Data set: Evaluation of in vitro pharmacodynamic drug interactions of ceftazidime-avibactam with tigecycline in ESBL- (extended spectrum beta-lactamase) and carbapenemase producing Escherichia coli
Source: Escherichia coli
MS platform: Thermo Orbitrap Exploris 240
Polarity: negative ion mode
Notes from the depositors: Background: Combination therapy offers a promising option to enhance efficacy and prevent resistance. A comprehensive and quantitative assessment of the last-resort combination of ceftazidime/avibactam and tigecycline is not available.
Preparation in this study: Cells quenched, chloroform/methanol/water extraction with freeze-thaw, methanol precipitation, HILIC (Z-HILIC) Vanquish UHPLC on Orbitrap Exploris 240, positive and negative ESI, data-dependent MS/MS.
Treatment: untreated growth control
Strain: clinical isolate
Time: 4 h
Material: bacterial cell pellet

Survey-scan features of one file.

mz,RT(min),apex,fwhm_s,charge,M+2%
154.062,10.17,1.3e5,19,1,-
282.008,10.17,1.0e5,6,-,-
107.039,10.17,9.6e4,7,-,-
245.060,10.18,4.3e5,22,-,-
291.114,10.18,1.8e5,8,-,-
354.052,10.18,8.0e4,10,-,-
278.001,10.19,1.2e5,35,-,-
61.018,10.20,2.0e6,2,-,-
156.991,10.20,6.8e5,10,-,-
127.001,10.21,6.7e5,3,-,-
155.002,10.21,3.0e5,3,-,-
61.018,10.23,1.9e6,3,-,-
203.023,10.23,7.3e4,75,-,-
83.025,10.24,3.9e5,5,-,-
73.030,10.24,3.8e5,14,-,-
137.105,10.24,1.5e5,130,-,-
61.018,10.26,2.0e6,7,-,-
127.001,10.29,6.5e5,5,-,-
73.030,10.29,3.7e5,6,-,-
321.050,10.29,1.8e5,9,1,-
250.982,10.29,1.4e5,47,-,-
83.025,10.30,3.5e5,27,-,-
377.092,10.32,1.2e5,64,-,-
141.013,10.34,7.7e4,8,-,-
156.991,10.39,6.6e5,5,-,-
142.020,10.39,4.0e5,6,-,-
141.019,10.39,1.9e5,4,-,-
417.572,10.40,7.9e4,6,2,-
156.991,10.42,6.2e5,4,-,-
232.925,10.44,1.2e5,93,-,-
60.020,10.47,8.2e4,6,-,-
286.912,10.47,7.8e4,70,-,-
73.030,10.48,3.8e5,9,-,-
156.991,10.49,6.2e5,3,-,-
155.002,10.49,3.7e5,18,-,-
154.948,10.49,7.9e4,104,-,-
341.108,10.49,7.7e4,6,1,-
256.131,10.50,2.0e6,7,1,1
338.134,10.50,1.5e5,7,1,-
131.035,10.51,2.7e5,6,1,-
116.929,10.51,2.6e5,5,-,-
61.018,10.53,2.0e6,10,-,-
73.030,10.53,3.7e5,7,-,-
61.018,10.59,2.0e6,3,-,-
156.991,10.59,6.3e5,5,-,-
127.001,10.59,5.0e5,13,-,-
155.002,10.60,3.8e5,9,-,-
61.018,10.63,1.9e6,6,-,-
156.991,10.65,6.1e5,6,-,-
73.030,10.66,4.0e5,11,-,-
160.083,10.67,7.0e5,13,-,-
174.089,10.70,1.4e5,7,-,-
332.147,10.71,7.6e4,9,1,-
61.018,10.72,1.9e6,4,-,-
131.035,10.77,2.9e5,4,-,-
61.018,10.78,1.8e6,3,-,-
156.991,10.78,6.1e5,9,-,-
330.061,10.80,1.1e5,9,-,-
73.030,10.82,3.9e5,9,-,-
141.019,10.85,1.2e5,3,-,-
61.018,10.87,2.0e6,9,-,-
134.895,10.87,3.4e5,2,-,-
231.099,10.88,2.0e5,8,1,-
131.035,10.89,3.8e5,4,-,-
160.083,10.90,6.2e5,5,-,-
155.002,10.91,4.5e5,20,-,-
65.015,10.93,1.6e5,114,-,-
106.041,10.93,1.1e5,6,-,-
61.018,10.94,1.9e6,3,-,-
127.001,10.94,4.2e5,7,-,-
134.895,10.94,4.1e5,5,-,-
410.564,10.94,2.0e5,6,2,-
160.083,10.96,6.3e5,3,-,-
134.895,10.96,4.3e5,2,-,-
131.035,10.96,4.0e5,3,1,-
245.115,10.97,9.2e5,6,1,1
158.939,10.97,2.8e5,31,1,-
310.102,10.97,1.8e5,7,1,-
61.018,10.98,2.0e6,9,-,-
288.120,10.98,1.7e6,7,1,1
73.030,10.99,4.0e5,11,-,-
202.072,11.01,7.7e4,5,-,-
249.055,11.02,1.2e6,7,1,4
131.035,11.02,3.9e5,8,-,-
271.037,11.03,1.7e5,7,1,-
128.036,11.03,9.7e4,7,-,-
83.025,11.04,3.4e5,12,-,-
278.019,11.04,1.5e5,77,-,-
127.001,11.05,3.7e5,8,-,-
132.868,11.05,3.2e5,62,-,-
73.030,11.06,4.1e5,5,-,-
65.015,11.06,1.4e5,8,-,-
134.866,11.06,1.0e5,98,-,-
156.991,11.09,5.4e5,4,-,-
61.018,11.11,1.8e6,4,-,-
276.023,11.13,4.2e5,76,1,-
83.025,11.13,3.4e5,6,-,-
160.083,11.14,4.9e5,4,-,-
127.001,11.15,3.4e5,21,-,-
156.991,11.18,5.3e5,16,-,-
